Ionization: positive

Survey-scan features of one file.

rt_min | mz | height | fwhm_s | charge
14.92 | 457.454 | 4.4e1 | 5 | -
14.92 | 443.332 | 4.0e1 | 11 | -
14.92 | 672.517 | 3.8e1 | 4 | -
14.93 | 588.534 | 8.5e1 | 15 | -
14.93 | 112.519 | 7.7e1 | 64 | -
14.93 | 455.436 | 7.3e1 | 4 | -
14.93 | 702.528 | 7.1e1 | 6 | -
14.93 | 489.410 | 5.8e1 | 8 | -
14.93 | 474.399 | 5.8e1 | 6 | -
14.93 | 543.442 | 5.3e1 | 6 | -
14.94 | 606.586 | 9.3e1 | 9 | -
14.94 | 567.549 | 5.7e1 | 12 | -
14.94 | 526.526 | 5.2e1 | 10 | -
14.95 | 243.883 | 9.7e1 | 7 | -
14.95 | 614.475 | 8.5e1 | 4 | -
14.95 | 541.539 | 3.4e1 | 3 | -
14.96 | 620.597 | 9.2e1 | 13 | -
14.96 | 453.417 | 8.8e1 | 3 | -
14.96 | 514.429 | 8.4e1 | 19 | -
14.96 | 448.384 | 6.3e1 | 8 | -
14.96 | 607.580 | 5.6e1 | 5 | -
14.96 | 394.343 | 4.6e1 | 9 | -
14.96 | 414.401 | 4.5e1 | 8 | -
14.96 | 790.581 | 3.9e1 | 3 | -
14.96 | 499.394 | 3.6e1 | 3 | -
14.97 | 440.354 | 9.5e1 | 5 | -
14.97 | 412.384 | 5.5e1 | 9 | -
14.97 | 449.384 | 5.1e1 | 8 | -
14.97 | 391.290 | 3.6e1 | 4 | -
14.98 | 530.463 | 1.2e2 | 8 | -
14.98 | 450.405 | 1.2e2 | 11 | -
14.98 | 576.536 | 1.1e2 | 6 | -
14.98 | 579.554 | 7.7e1 | 5 | -
14.98 | 396.342 | 6.7e1 | 6 | -
14.98 | 581.564 | 5.1e1 | 10 | -
14.98 | 631.573 | 3.7e1 | 5 | -
14.98 | 542.443 | 1.1e2 | 10 | -
14.98 | 441.412 | 6.3e1 | 8 | -
14.98 | 642.565 | 5.3e1 | 5 | -
14.99 | 570.462 | 1.3e2 | 6 | -
14.99 | 622.615 | 7.0e1 | 6 | -
14.99 | 540.435 | 6.6e1 | 11 | -
14.99 | 527.432 | 5.9e1 | 13 | -
14.99 | 609.599 | 5.1e1 | 5 | -
14.99 | 649.632 | 4.5e1 | 3 | -
14.99 | 610.513 | 3.6e1 | 7 | -
15.00 | 481.448 | 1.4e2 | 23 | -
15.00 | 531.451 | 9.3e1 | 8 | -
15.00 | 593.562 | 6.1e1 | 11 | -
15.00 | 589.538 | 5.6e1 | 5 | -
15.00 | 421.349 | 5.2e1 | 8 | -
15.00 | 401.288 | 4.1e1 | 6 | -
15.00 | 427.396 | 3.9e1 | 17 | -
15.01 | 636.621 | 7.8e1 | 5 | -
15.01 | 445.324 | 6.6e1 | 9 | -
15.01 | 380.332 | 5.0e1 | 4 | -
15.01 | 619.573 | 5.0e1 | 7 | -
15.01 | 457.340 | 3.9e1 | 7 | -
15.01 | 672.636 | 3.6e1 | 4 | -
15.02 | 524.507 | 1.3e2 | 5 | -
15.02 | 141.958 | 6.2e1 | 9 | -
15.02 | 485.485 | 6.2e1 | 6 | -
15.02 | 539.525 | 5.9e1 | 3 | -
15.03 | 570.468 | 1.4e2 | 4 | -
15.03 | 467.434 | 1.0e2 | 13 | -
15.03 | 531.462 | 8.1e1 | 13 | -
15.03 | 551.530 | 7.7e1 | 5 | -
15.03 | 451.398 | 7.1e1 | 15 | -
15.03 | 354.316 | 4.8e1 | 6 | -
15.03 | 674.629 | 4.1e1 | 4 | -
15.03 | 541.549 | 3.9e1 | 6 | -
15.03 | 391.296 | 3.8e1 | 6 | -
15.03 | 582.579 | 8.9e1 | 8 | -
15.03 | 616.555 | 8.0e1 | 7 | -
15.03 | 596.596 | 7.9e1 | 5 | -
15.03 | 543.451 | 6.9e1 | 9 | -
15.03 | 366.316 | 6.5e1 | 18 | -
15.03 | 446.360 | 4.6e1 | 3 | -
15.03 | 224.992 | 3.6e1 | 6 | -
15.03 | 637.630 | 3.6e1 | 4 | -
15.04 | 530.458 | 1.4e2 | 5 | -
15.04 | 186.984 | 1.3e2 | 6 | -
15.04 | 537.504 | 9.9e1 | 7 | -
15.04 | 628.534 | 9.3e1 | 9 | -
15.04 | 517.444 | 7.3e1 | 16 | -
15.04 | 394.341 | 6.0e1 | 5 | -
15.04 | 165.991 | 4.8e1 | 19 | -
15.04 | 703.531 | 4.4e1 | 9 | -
15.04 | 494.811 | 3.6e1 | 4 | -
15.05 | 491.435 | 8.8e1 | 4 | -
15.05 | 335.275 | 7.8e1 | 15 | -
15.05 | 575.520 | 5.8e1 | 23 | -
15.05 | 515.440 | 5.4e1 | 3 | -
15.05 | 338.332 | 3.5e1 | 3 | -
15.06 | 507.466 | 1.3e2 | 14 | -
15.06 | 410.349 | 1.2e2 | 3 | -
15.06 | 594.580 | 1.2e2 | 7 | -
15.06 | 500.415 | 7.3e1 | 9 | -
15.06 | 503.435 | 6.7e1 | 13 | -
15.06 | 692.678 | 4.5e1 | 4 | -
15.06 | 419.331 | 3.5e1 | 9 | -
15.07 | 526.417 | 1.0e2 | 4 | -
15.07 | 460.388 | 6.0e1 | 5 | -
15.07 | 472.386 | 4.3e1 | 7 | -
15.07 | 651.633 | 4.3e1 | 5 | -
15.07 | 420.357 | 3.6e1 | 5 | -
15.07 | 625.633 | 3.5e1 | 7 | -
15.08 | 632.593 | 7.9e1 | 16 | -
15.08 | 434.365 | 4.9e1 | 6 | -
15.08 | 499.391 | 4.6e1 | 6 | -
15.08 | 684.613 | 3.9e1 | 6 | -
15.08 | 256.910 | 3.8e1 | 3 | -
15.08 | 553.429 | 3.5e1 | 4 | -
15.09 | 442.433 | 9.7e1 | 45 | -
15.09 | 426.400 | 8.3e1 | 14 | -
15.09 | 463.403 | 6.9e1 | 4 | -
15.09 | 513.510 | 5.8e1 | 8 | -
15.09 | 241.884 | 4.6e1 | 9 | -
15.09 | 659.500 | 3.9e1 | 6 | -
15.09 | 582.474 | 3.7e1 | 6 | -
15.09 | 493.446 | 1.4e2 | 3 | -
15.09 | 505.449 | 1.1e2 | 27 | -
15.09 | 512.409 | 8.3e1 | 3 | -
15.09 | 648.622 | 7.7e1 | 15 | -
15.09 | 473.371 | 5.7e1 | 13 | -
15.09 | 672.624 | 5.1e1 | 5 | -
15.09 | 443.436 | 4.7e1 | 7 | -
15.09 | 415.297 | 3.4e1 | 5 | -
15.10 | 509.478 | 1.3e2 | 17 | -
15.10 | 410.355 | 1.1e2 | 7 | -
15.10 | 616.443 | 6.2e1 | 4 | -
15.10 | 489.412 | 5.8e1 | 5 | -
15.10 | 444.445 | 4.8e1 | 5 | -
15.10 | 629.551 | 4.5e1 | 4 | -
15.10 | 527.526 | 4.4e1 | 14 | -
15.11 | 542.450 | 1.4e2 | 11 | -
15.11 | 456.447 | 1.3e2 | 30 | -
15.11 | 497.474 | 1.3e2 | 14 | -
15.11 | 574.523 | 1.2e2 | 12 | -
15.11 | 600.512 | 1.1e2 | 4 | -
15.11 | 563.517 | 8.6e1 | 9 | -
15.11 | 474.404 | 7.0e1 | 10 | -
15.11 | 644.599 | 6.2e1 | 6 | -
15.11 | 409.358 | 4.8e1 | 8 | -
15.11 | 114.018 | 3.9e1 | 7 | -
15.11 | 673.624 | 3.6e1 | 8 | -
15.12 | 578.554 | 1.5e2 | 11 | -
15.12 | 616.560 | 1.1e2 | 4 | -
15.12 | 498.389 | 8.6e1 | 4 | -
15.12 | 626.562 | 6.2e1 | 6 | -
15.12 | 499.496 | 5.4e1 | 11 | -
15.12 | 391.282 | 4.5e1 | 8 | -
15.13 | 586.514 | 1.1e2 | 6 | -
15.13 | 575.514 | 8.9e1 | 4 | -
15.13 | 245.882 | 6.4e1 | 17 | -
15.13 | 486.397 | 5.8e1 | 5 | -
15.13 | 760.558 | 5.6e1 | 17 | -
15.13 | 716.539 | 4.8e1 | 5 | -
15.13 | 599.518 | 4.6e1 | 5 | -
15.13 | 383.210 | 4.6e1 | 4 | -
15.13 | 541.535 | 4.4e1 | 7 | -
15.13 | 486.495 | 3.7e1 | 13 | -
15.14 | 440.416 | 1.2e2 | 33 | -
15.14 | 658.505 | 9.8e1 | 4 | -
15.14 | 514.431 | 8.8e1 | 3 | -
15.14 | 380.327 | 5.8e1 | 4 | -
15.14 | 485.479 | 5.6e1 | 11 | -
15.14 | 458.456 | 4.8e1 | 3 | -
15.14 | 645.607 | 4.0e1 | 7 | -
15.14 | 526.524 | 9.4e1 | 3 | -
15.14 | 525.512 | 9.1e1 | 5 | -
15.14 | 581.565 | 8.7e1 | 5 | -
15.14 | 451.394 | 7.7e1 | 5 | -
15.14 | 439.396 | 7.0e1 | 16 | -
15.14 | 447.360 | 5.9e1 | 10 | -
15.14 | 500.510 | 5.7e1 | 3 | -
15.14 | 633.601 | 5.1e1 | 7 | -
15.14 | 443.337 | 4.8e1 | 8 | -
15.14 | 270.278 | 3.7e1 | 7 | -
15.15 | 531.457 | 9.9e1 | 8 | -
15.15 | 423.350 | 7.4e1 | 6 | -
15.15 | 599.494 | 6.5e1 | 9 | -
15.15 | 485.382 | 5.6e1 | 9 | -
15.15 | 435.364 | 5.1e1 | 16 | -
15.15 | 627.536 | 4.4e1 | 5 | -
15.15 | 663.650 | 3.7e1 | 8 | -
15.16 | 594.572 | 1.3e2 | 8 | -
15.16 | 424.368 | 1.1e2 | 8 | -
15.16 | 440.348 | 8.8e1 | 9 | -
15.16 | 572.426 | 7.6e1 | 5 | -
15.16 | 624.614 | 7.6e1 | 4 | -
15.16 | 626.545 | 7.2e1 | 3 | -
15.16 | 512.399 | 6.9e1 | 4 | -
15.16 | 583.589 | 4.6e1 | 3 | -
15.17 | 526.426 | 1.2e2 | 24 | -
15.17 | 462.399 | 1.1e2 | 49 | -
15.17 | 670.596 | 6.1e1 | 6 | -
15.17 | 457.450 | 6.1e1 | 15 | -
15.17 | 437.377 | 5.5e1 | 4 | -
15.17 | 461.386 | 5.1e1 | 5 | -
